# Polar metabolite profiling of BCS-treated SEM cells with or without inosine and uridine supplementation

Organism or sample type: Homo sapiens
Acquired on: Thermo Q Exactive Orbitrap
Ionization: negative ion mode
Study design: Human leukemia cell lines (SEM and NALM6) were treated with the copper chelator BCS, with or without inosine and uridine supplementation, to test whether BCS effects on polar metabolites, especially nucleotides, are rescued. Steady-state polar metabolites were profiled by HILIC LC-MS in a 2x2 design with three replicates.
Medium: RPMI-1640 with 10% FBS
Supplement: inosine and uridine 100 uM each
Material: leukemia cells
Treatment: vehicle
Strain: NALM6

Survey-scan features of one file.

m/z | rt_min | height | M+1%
267.072 | 9.01 | 9.9e5 | 14
377.053 | 9.01 | 2.9e5 | -
136.005 | 9.01 | 1.2e5 | -
168.032 | 9.01 | 1.0e5 | -
112.989 | 9.03 | 1.5e6 | -
71.014 | 9.03 | 9.4e5 | -
471.025 | 9.03 | 3.4e5 | -
207.052 | 9.03 | 3.1e5 | -
317.015 | 9.03 | 2.6e5 | -
78.959 | 9.03 | 2.1e5 | -
585.076 | 9.03 | 1.3e5 | -
368.966 | 9.03 | 1.2e5 | -
396.068 | 9.03 | 1.1e5 | -
339.959 | 9.05 | 7.3e5 | -
529.085 | 9.05 | 5.0e5 | -
331.048 | 9.05 | 4.8e5 | -
335.043 | 9.05 | 4.1e5 | -
359.062 | 9.05 | 1.9e5 | -
463.053 | 9.05 | 1.5e5 | -
149.047 | 9.05 | 1.4e5 | -
111.021 | 9.05 | 1.2e5 | -
557.080 | 9.07 | 2.4e5 | -
177.005 | 9.07 | 1.5e5 | -
330.052 | 9.07 | 1.3e5 | -
164.058 | 9.09 | 1.1e6 | -
481.039 | 9.09 | 2.7e5 | -
804.091 | 9.09 | 2.0e5 | -
86.025 | 9.09 | 1.9e5 | -
78.959 | 9.09 | 1.8e5 | -
397.043 | 9.09 | 1.6e5 | -
367.974 | 9.09 | 1.5e5 | -
334.046 | 9.09 | 1.5e5 | -
381.048 | 9.11 | 1.4e6 | 13
71.014 | 9.11 | 1.3e6 | -
258.038 | 9.11 | 3.3e5 | -
380.052 | 9.11 | 3.0e5 | -
628.057 | 9.11 | 2.4e5 | -
383.064 | 9.11 | 2.3e5 | -
191.057 | 9.11 | 1.6e5 | -
289.020 | 9.11 | 1.6e5 | -
266.060 | 9.11 | 1.5e5 | -
276.044 | 9.11 | 9.9e4 | -
143.109 | 9.11 | 9.7e4 | -
365.053 | 9.13 | 1.1e6 | 18
613.142 | 9.13 | 4.7e5 | -
382.965 | 9.13 | 4.1e5 | -
364.057 | 9.13 | 3.1e5 | -
353.053 | 9.13 | 3.0e5 | -
513.090 | 9.13 | 2.3e5 | -
346.056 | 9.13 | 2.1e5 | -
91.022 | 9.13 | 1.7e5 | -
528.088 | 9.13 | 1.6e5 | -
175.043 | 9.13 | 1.6e5 | -
173.027 | 9.13 | 1.6e5 | -
406.992 | 9.13 | 1.2e5 | -
108.005 | 9.13 | 1.2e5 | -
277.046 | 9.13 | 1.1e5 | -
171.989 | 9.13 | 1.1e5 | -
345.023 | 9.15 | 4.5e5 | -
129.016 | 9.15 | 3.7e5 | -
168.992 | 9.17 | 8.1e5 | -
294.993 | 9.17 | 2.5e5 | -
82.030 | 9.17 | 1.2e5 | -
361.018 | 9.19 | 1.7e6 | 10
541.085 | 9.19 | 3.6e5 | -
184.980 | 9.19 | 2.0e5 | -
183.971 | 9.20 | 9.5e5 | -
379.029 | 9.20 | 9.5e5 | -
217.016 | 9.20 | 8.7e5 | -
253.050 | 9.20 | 6.1e5 | -
387.067 | 9.20 | 4.1e5 | -
213.002 | 9.20 | 3.1e5 | -
564.963 | 9.20 | 2.3e5 | -
820.087 | 9.20 | 1.8e5 | -
567.065 | 9.20 | 1.4e5 | -
589.026 | 9.20 | 1.4e5 | -
152.990 | 9.22 | 7.7e5 | 19
211.035 | 9.22 | 7.6e5 | -
129.016 | 9.22 | 6.2e5 | -
755.079 | 9.22 | 3.8e5 | -
191.032 | 9.22 | 3.6e5 | -
350.975 | 9.22 | 2.9e5 | -
174.965 | 9.22 | 2.6e5 | -
216.020 | 9.22 | 2.5e5 | -
128.983 | 9.22 | 2.3e5 | -
383.066 | 9.22 | 2.1e5 | -
381.542 | 9.22 | 2.1e5 | -
535.221 | 9.22 | 1.7e5 | -
78.959 | 9.22 | 1.4e5 | -
139.024 | 9.22 | 1.2e5 | -
231.051 | 9.24 | 4.5e5 | -
147.024 | 9.24 | 4.4e5 | -
193.036 | 9.24 | 3.9e5 | -
191.090 | 9.24 | 2.7e5 | -
129.059 | 9.24 | 2.1e5 | -
601.035 | 9.24 | 2.1e5 | -
191.035 | 9.24 | 2.0e5 | -
283.067 | 9.24 | 1.5e5 | -
116.984 | 9.24 | 1.5e5 | -
86.987 | 9.24 | 1.4e5 | -
